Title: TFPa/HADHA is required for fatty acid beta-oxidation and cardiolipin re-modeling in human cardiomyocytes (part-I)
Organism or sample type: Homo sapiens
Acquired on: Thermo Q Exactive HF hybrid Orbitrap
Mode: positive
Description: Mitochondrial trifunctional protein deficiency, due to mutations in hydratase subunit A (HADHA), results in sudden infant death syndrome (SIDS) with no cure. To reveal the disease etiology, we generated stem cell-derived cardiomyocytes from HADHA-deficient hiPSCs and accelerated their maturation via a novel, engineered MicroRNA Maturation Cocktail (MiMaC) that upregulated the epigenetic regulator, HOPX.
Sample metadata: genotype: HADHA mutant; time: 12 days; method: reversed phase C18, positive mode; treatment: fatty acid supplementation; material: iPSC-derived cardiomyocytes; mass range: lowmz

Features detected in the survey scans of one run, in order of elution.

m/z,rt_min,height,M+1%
621.6010,6.95,2.2e5,-
642.5795,6.96,3.2e5,61
437.3456,6.97,2.0e5,-
132.1383,6.98,6.8e5,-
802.6667,6.98,3.6e5,-
776.6522,6.98,1.9e5,69
213.1910,6.99,2.1e5,-
192.1384,7.00,3.4e5,-
630.6182,7.00,2.1e5,-
531.4884,7.01,3.6e5,30
303.1469,7.01,2.1e5,-
239.2247,7.01,1.8e5,-
214.1006,7.02,7.7e5,-
198.1767,7.02,2.3e5,-
150.0267,7.03,1.9e6,-
688.5875,7.03,2.6e5,66
693.5434,7.03,2.3e5,58
213.2299,7.03,1.9e5,-
531.9899,7.04,2.7e5,41
808.6212,7.04,2.1e5,58
694.7187,7.07,2.2e6,53
669.5430,7.07,2.1e6,42
664.5875,7.07,2.1e6,42
638.6573,7.07,9.4e5,37
668.5955,7.07,5.6e5,55
651.5325,7.07,5.1e5,39
666.6872,7.07,4.8e5,35
878.6998,7.07,4.3e5,56
637.6353,7.07,4.0e5,-
647.6167,7.07,3.9e5,14
646.5771,7.07,3.9e5,41
148.3966,7.07,1.9e5,-
214.1053,7.08,3.1e5,-
522.4433,7.11,6.9e5,46
691.4178,7.11,2.1e5,24
150.0267,7.12,2.1e6,-
214.0691,7.12,2.5e5,-
780.5882,7.13,3.1e5,62
666.6391,7.13,2.1e5,57
802.5691,7.13,2.1e5,-
758.6058,7.15,6.3e5,61
214.0740,7.15,4.1e5,-
226.9513,7.16,2.7e5,-
214.1087,7.16,2.5e5,-
279.1735,7.16,2.0e5,-
834.6368,7.17,3.4e5,50
130.1646,7.17,2.3e5,-
548.4590,7.18,2.9e5,42
784.6214,7.18,2.8e5,62
648.5928,7.18,2.4e5,-
653.5476,7.19,3.0e5,47
841.7162,7.20,1.7e6,58
863.6979,7.20,4.0e5,65
170.0964,7.20,2.9e5,-
631.5655,7.20,1.9e5,-
131.1624,7.21,2.6e6,-
844.6793,7.21,1.4e6,52
895.6404,7.21,5.6e5,-
897.1407,7.21,1.8e5,-
838.1838,7.22,6.1e5,19
866.6609,7.22,3.1e5,69
203.9213,7.23,2.7e5,-
846.6849,7.23,1.8e5,-
896.6428,7.25,4.3e5,65
818.6629,7.25,3.3e5,48
905.6695,7.25,2.1e5,-
870.6949,7.25,1.2e6,53
717.6185,7.25,3.1e5,-
718.6365,7.25,3.1e5,48
648.6289,7.25,2.9e5,51
760.5848,7.25,2.5e5,-
670.6110,7.25,2.0e5,31
279.1448,7.26,2.9e5,-
711.5329,7.26,2.6e5,-
774.6974,7.26,2.4e5,74
214.1000,7.27,8.0e5,-
760.6816,7.27,2.3e5,54
669.5432,7.28,1.4e6,49
664.5877,7.28,1.4e6,38
435.3218,7.28,2.9e5,-
721.5748,7.28,2.8e5,-
716.6187,7.28,2.8e5,-
267.2107,7.29,3.7e5,-
537.3947,7.29,1.9e5,-
239.2247,7.31,1.8e5,-
130.1613,7.32,4.2e5,-
214.0697,7.32,2.4e5,-
214.9522,7.32,2.2e5,-
874.6519,7.32,2.0e5,-
213.2323,7.32,1.9e5,-
579.2928,7.32,3.5e5,-
135.0838,7.33,5.6e5,-
270.2295,7.34,2.9e5,-
577.5163,7.34,2.0e5,-
164.9205,7.34,1.9e5,-
338.3416,7.34,1.9e5,-
214.0323,7.35,2.1e5,-
130.1647,7.35,2.1e5,-
269.2263,7.36,9.8e5,-
603.5325,7.36,6.1e5,45
